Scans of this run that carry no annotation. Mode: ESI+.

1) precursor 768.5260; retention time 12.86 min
-----
376.2601 ... 100
376.4512 ... 2
377.2659 ... 28
378.2617 ... 4
393.2836 ... 72
394.2906 ... 17
395.2754 ... 4
459.9175 ... 2
492.1885 ... 2
-----

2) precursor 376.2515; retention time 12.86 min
-----
126.0552 ... 5
208.1484 ... 5
209.1288 ... 29
210.1140 ... 5
218.1290 ... 13
219.1117 ... 10
275.1759 ... 20
292.2007 ... 71
293.1885 ... 82
294.1960 ... 10
302.1859 ... 100
302.3087 ... 5
303.1922 ... 34
358.2466 ... 21
359.2425 ... 6
-----

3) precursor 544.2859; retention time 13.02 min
-----
123.1163 ... 10
163.0717 ... 5
177.0885 ... 4
185.1295 ... 5
203.1521 ... 4
215.1055 ... 6
217.1227 ... 4
225.0914 ... 4
231.1370 ... 8
243.1023 ... 6
243.1728 ... 4
249.1538 ... 4
261.1125 ... 19
262.1247 ... 5
279.1241 ... 100
280.1284 ... 17
281.1272 ... 5
295.1337 ... 5
-----

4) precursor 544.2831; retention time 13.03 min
-----
121.0985 ... 3
122.1047 ... 3
123.1158 ... 12
124.1214 ... 3
137.1277 ... 3
143.0900 ... 3
147.0724 ... 4
189.0873 ... 3
215.1116 ... 8
231.1391 ... 6
243.1043 ... 9
249.1492 ... 6
259.0976 ... 4
261.1112 ... 15
262.1289 ... 5
279.1220 ... 100
280.1271 ... 9
280.1750 ... 4
-----

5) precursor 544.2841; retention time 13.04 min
-----
91.0565 ... 3
107.0876 ... 3
121.1020 ... 4
123.1161 ... 10
133.0738 ... 5
163.0667 ... 3
171.1279 ... 4
215.1070 ... 4
217.1189 ... 3
231.1341 ... 10
243.1023 ... 6
249.1520 ... 11
250.1491 ... 4
261.1130 ... 15
279.1231 ... 100
279.2961 ... 3
280.1274 ... 20
526.2532 ... 3
-----

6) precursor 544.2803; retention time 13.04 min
-----
81.0690 ... 5
105.0677 ... 4
121.0999 ... 6
123.1189 ... 11
133.0730 ... 3
165.0917 ... 4
189.0954 ... 4
213.1263 ... 5
215.1051 ... 4
231.1248 ... 6
243.1059 ... 7
249.1488 ... 4
250.1760 ... 4
261.1156 ... 20
262.1254 ... 4
279.1229 ... 100
280.1230 ... 16
374.6674 ... 4
-----

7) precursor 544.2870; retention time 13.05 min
-----
121.0989 ... 7
123.1146 ... 11
137.1311 ... 5
185.1302 ... 5
185.1610 ... 4
213.1228 ... 3
215.1028 ... 4
225.0880 ... 4
231.1405 ... 7
243.1004 ... 11
245.1880 ... 3
249.1509 ... 5
261.1125 ... 12
262.1175 ... 3
277.1085 ... 4
279.1227 ... 100
280.1262 ... 11
295.1137 ... 4
-----

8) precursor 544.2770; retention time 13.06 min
-----
81.0705 ... 3
121.1013 ... 6
123.1225 ... 6
137.1415 ... 4
193.0949 ... 3
215.1073 ... 11
231.1384 ... 9
243.1101 ... 4
249.1431 ... 9
261.1096 ... 14
262.1240 ... 4
263.1372 ... 3
279.1222 ... 100
280.1261 ... 14
281.1181 ... 3
295.1069 ... 5
370.9952 ... 3
518.8913 ... 3
-----

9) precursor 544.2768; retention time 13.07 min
-----
121.1001 ... 4
135.0806 ... 5
163.0868 ... 4
177.0843 ... 4
187.1456 ... 4
193.0811 ... 4
215.1349 ... 4
231.1354 ... 7
243.1043 ... 7
249.1738 ... 6
261.1130 ... 15
262.1099 ... 10
277.1090 ... 5
279.1229 ... 100
280.1263 ... 16
295.1392 ... 4
511.3308 ... 4
-----

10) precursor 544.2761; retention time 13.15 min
-----
95.0931 ... 4
113.0668 ... 4
119.0993 ... 5
121.1013 ... 4
123.1188 ... 7
137.1351 ... 5
176.1207 ... 4
177.1098 ... 5
185.1646 ... 5
187.1464 ... 5
189.1318 ... 4
231.1394 ... 8
243.1019 ... 9
261.1125 ... 24
261.2687 ... 6
279.1226 ... 100
280.1293 ... 22
280.2218 ... 5
-----

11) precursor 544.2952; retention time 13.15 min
-----
111.0447 ... 5
123.1145 ... 10
137.0848 ... 6
137.1291 ... 6
159.0809 ... 6
187.1230 ... 6
199.1213 ... 5
203.1522 ... 9
215.1069 ... 7
243.1010 ... 10
249.1495 ... 9
261.1111 ... 17
262.1166 ... 8
263.1163 ... 7
277.1310 ... 6
279.1241 ... 100
280.1304 ... 11
286.1147 ... 5
-----

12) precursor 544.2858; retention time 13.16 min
-----
121.0978 ... 7
123.1202 ... 5
133.1016 ... 7
137.1292 ... 5
145.0996 ... 7
159.0906 ... 5
165.0937 ... 5
191.1003 ... 6
215.1147 ... 15
216.1053 ... 5
231.1423 ... 7
243.1004 ... 11
249.1460 ... 5
261.1107 ... 29
279.1245 ... 100
280.1207 ... 18
281.1163 ... 6
499.2690 ... 4
-----

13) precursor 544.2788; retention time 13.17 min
-----
113.0749 ... 5
121.1021 ... 6
123.1164 ... 14
124.1199 ... 6
143.0866 ... 6
149.1256 ... 5
171.1101 ... 5
215.1201 ... 7
231.1396 ... 7
243.1011 ... 14
247.1228 ... 4
261.1153 ... 21
261.2343 ... 6
262.1121 ... 6
279.1226 ... 100
280.1268 ... 23
280.1928 ... 5
391.7835 ... 6
-----

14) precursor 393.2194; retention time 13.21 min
-----
95.0518 ... 11
95.0829 ... 4
119.0843 ... 9
133.0997 ... 6
175.1480 ... 5
191.1447 ... 19
201.1300 ... 14
202.1296 ... 6
219.1377 ... 13
237.1272 ... 5
251.1640 ... 5
255.1557 ... 6
297.1740 ... 8
302.1814 ... 5
315.1885 ... 10
376.2595 ... 100
377.2670 ... 32
378.2746 ... 5
-----

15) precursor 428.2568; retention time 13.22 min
-----
95.0485 ... 64
95.0843 ... 26
113.0953 ... 53
133.1005 ... 21
175.1493 ... 31
191.1451 ... 60
201.1279 ... 90
202.1303 ... 21
203.1432 ... 19
219.1361 ... 71
231.1408 ... 25
237.1490 ... 37
255.1595 ... 24
269.1898 ... 28
297.1747 ... 100
298.1810 ... 16
315.1945 ... 48
375.2115 ... 61
-----

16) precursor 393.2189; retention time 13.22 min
-----
67.0561 ... 8
95.0474 ... 21
123.1135 ... 7
133.1026 ... 18
141.0636 ... 8
173.1367 ... 7
175.1454 ... 16
191.1407 ... 42
192.1446 ... 7
201.1265 ... 26
219.1373 ... 27
237.1466 ... 7
251.1640 ... 8
255.1550 ... 7
297.1748 ... 27
315.2015 ... 7
376.2609 ... 100
377.2558 ... 27
-----

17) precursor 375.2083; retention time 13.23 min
-----
67.0531 ... 12
83.0485 ... 51
95.0493 ... 100
95.0841 ... 17
113.0947 ... 8
119.0850 ... 8
133.1023 ... 10
135.1157 ... 9
173.1287 ... 9
175.1496 ... 9
177.1670 ... 7
191.1421 ... 15
201.1285 ... 55
202.1300 ... 11
209.1594 ... 7
269.1906 ... 8
297.1874 ... 11
315.1924 ... 21
-----

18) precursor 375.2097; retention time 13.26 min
-----
67.0532 ... 32
83.0490 ... 66
95.0493 ... 100
95.0837 ... 12
96.0525 ... 14
113.0983 ... 13
119.0886 ... 8
123.1159 ... 7
133.1023 ... 20
175.1485 ... 13
191.1413 ... 20
193.1604 ... 8
201.1266 ... 60
202.1278 ... 8
241.1875 ... 11
297.1859 ... 14
315.1982 ... 34
316.2028 ... 10
-----

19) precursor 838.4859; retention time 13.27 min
-----
113.0941 ... 12
201.1283 ... 6
297.1773 ... 26
298.1764 ... 5
309.1714 ... 15
315.1941 ... 14
316.1966 ... 7
333.2052 ... 21
334.2151 ... 5
357.2035 ... 6
375.2165 ... 67
376.2248 ... 16
393.2273 ... 100
394.2317 ... 33
411.2369 ... 74
412.2440 ... 22
428.2668 ... 48
429.2707 ... 12
-----

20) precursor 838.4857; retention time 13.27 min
-----
113.0965 ... 7
201.1272 ... 5
205.1578 ... 5
281.1724 ... 5
297.1733 ... 26
309.1778 ... 12
315.1884 ... 16
333.2059 ... 16
357.2026 ... 6
375.2184 ... 61
376.2195 ... 14
376.2697 ... 9
393.2267 ... 100
394.2266 ... 26
411.2404 ... 64
412.2419 ... 16
428.2647 ... 44
429.2732 ... 7
-----

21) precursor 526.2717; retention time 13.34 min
-----
107.0840 ... 8
147.1169 ... 6
231.1025 ... 7
233.1590 ... 6
233.2016 ... 7
249.1189 ... 6
259.0991 ... 10
277.1072 ... 89
278.1082 ... 10
278.1480 ... 7
327.1556 ... 7
399.2000 ... 9
445.2472 ... 7
463.2649 ... 14
491.2439 ... 16
492.2486 ... 10
509.2525 ... 100
510.2593 ... 26
-----

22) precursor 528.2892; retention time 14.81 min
-----
96.0892 ... 5
107.0647 ... 5
109.1010 ... 5
125.0559 ... 5
133.1043 ... 8
140.1006 ... 6
145.0999 ... 6
177.0906 ... 5
191.1032 ... 9
215.1388 ... 11
216.1834 ... 5
233.1594 ... 12
243.1158 ... 5
261.1115 ... 34
279.1225 ... 100
280.1287 ... 10
295.1180 ... 9
461.3228 ... 6
-----

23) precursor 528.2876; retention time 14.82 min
-----
121.0634 ... 4
135.1138 ... 5
138.0603 ... 4
145.0964 ... 5
177.0944 ... 6
187.1472 ... 4
191.1087 ... 4
199.1226 ... 4
215.1012 ... 4
215.1447 ... 8
233.1529 ... 12
243.1033 ... 11
261.1129 ... 23
263.1038 ... 5
279.1226 ... 100
280.1245 ... 17
295.1202 ... 4
-----

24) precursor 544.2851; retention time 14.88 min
-----
97.0245 ... 8
97.0716 ... 5
98.0406 ... 5
135.0818 ... 5
173.0692 ... 6
191.1072 ... 8
206.1837 ... 6
207.1932 ... 6
233.1514 ... 15
235.1383 ... 5
249.1249 ... 7
261.1164 ... 6
261.1508 ... 8
295.1166 ... 100
295.1667 ... 21
296.1256 ... 12
329.2367 ... 5
-----

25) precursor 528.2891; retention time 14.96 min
-----
95.0823 ... 3
119.0809 ... 4
133.1041 ... 3
135.1081 ... 3
137.0578 ... 3
161.1305 ... 3
163.0737 ... 6
173.0928 ... 4
177.0922 ... 3
197.0931 ... 4
215.1370 ... 7
233.1532 ... 14
243.0999 ... 10
244.1022 ... 3
261.1135 ... 21
279.1226 ... 100
280.1258 ... 22
281.1237 ... 3
-----

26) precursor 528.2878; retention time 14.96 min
-----
81.0685 ... 2
105.0721 ... 2
109.0979 ... 4
137.0555 ... 3
151.0765 ... 4
163.0726 ... 5
173.0994 ... 3
173.1319 ... 2
177.0920 ... 8
187.1434 ... 3
215.1416 ... 9
216.1535 ... 3
233.1533 ... 14
243.0985 ... 9
261.1129 ... 17
262.1153 ... 5
279.1216 ... 100
280.1249 ... 23
-----

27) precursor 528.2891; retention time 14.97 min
-----
109.0998 ... 3
133.1028 ... 2
147.1152 ... 3
149.0562 ... 3
151.0710 ... 2
159.0789 ... 3
174.1411 ... 2
177.0919 ... 4
215.1053 ... 7
215.1406 ... 7
216.1431 ... 3
233.1554 ... 8
243.1021 ... 6
244.1055 ... 2
261.1185 ... 17
262.1132 ... 2
279.1223 ... 100
280.1213 ... 16
-----

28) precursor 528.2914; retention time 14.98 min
-----
95.0855 ... 2
107.0824 ... 2
119.0852 ... 3
145.1018 ... 3
151.0732 ... 3
177.0878 ... 3
187.1489 ... 3
215.1058 ... 6
215.1401 ... 10
216.1420 ... 3
217.1226 ... 2
233.1551 ... 10
234.1589 ... 4
243.1028 ... 11
261.1110 ... 23
262.1111 ... 4
279.1220 ... 100
280.1244 ... 18
-----

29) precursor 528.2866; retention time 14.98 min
-----
95.0889 ... 2
105.0682 ... 2
123.0876 ... 2
151.0690 ... 3
159.0762 ... 3
165.0887 ... 4
173.1303 ... 3
177.0911 ... 3
215.1394 ... 7
233.1522 ... 8
234.1564 ... 3
243.1015 ... 8
244.1096 ... 2
261.1127 ... 13
262.1143 ... 2
279.1214 ... 100
280.1264 ... 14
281.1212 ... 3
-----

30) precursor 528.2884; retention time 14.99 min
-----
81.0728 ... 3
109.1011 ... 3
111.0413 ... 2
119.0850 ... 4
151.0729 ... 3
163.0746 ... 2
177.0932 ... 3
187.1461 ... 3
215.1053 ... 7
215.1425 ... 8
216.1396 ... 4
233.1536 ... 10
243.0974 ... 11
244.1076 ... 2
261.1092 ... 16
262.1128 ... 2
279.1220 ... 100
280.1277 ... 15
-----

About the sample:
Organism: Eremophila compacta
MS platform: micrOTOF-Q II
Study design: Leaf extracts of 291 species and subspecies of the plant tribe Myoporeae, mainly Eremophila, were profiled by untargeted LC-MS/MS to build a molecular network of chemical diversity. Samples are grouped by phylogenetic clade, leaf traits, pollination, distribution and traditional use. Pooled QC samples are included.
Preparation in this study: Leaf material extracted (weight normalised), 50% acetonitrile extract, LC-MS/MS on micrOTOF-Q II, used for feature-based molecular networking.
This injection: setting: eremean; phylogenetic clade: h10; material: leaf extract
Study: Plant tribe Myoporeae: 291 species and subspecies
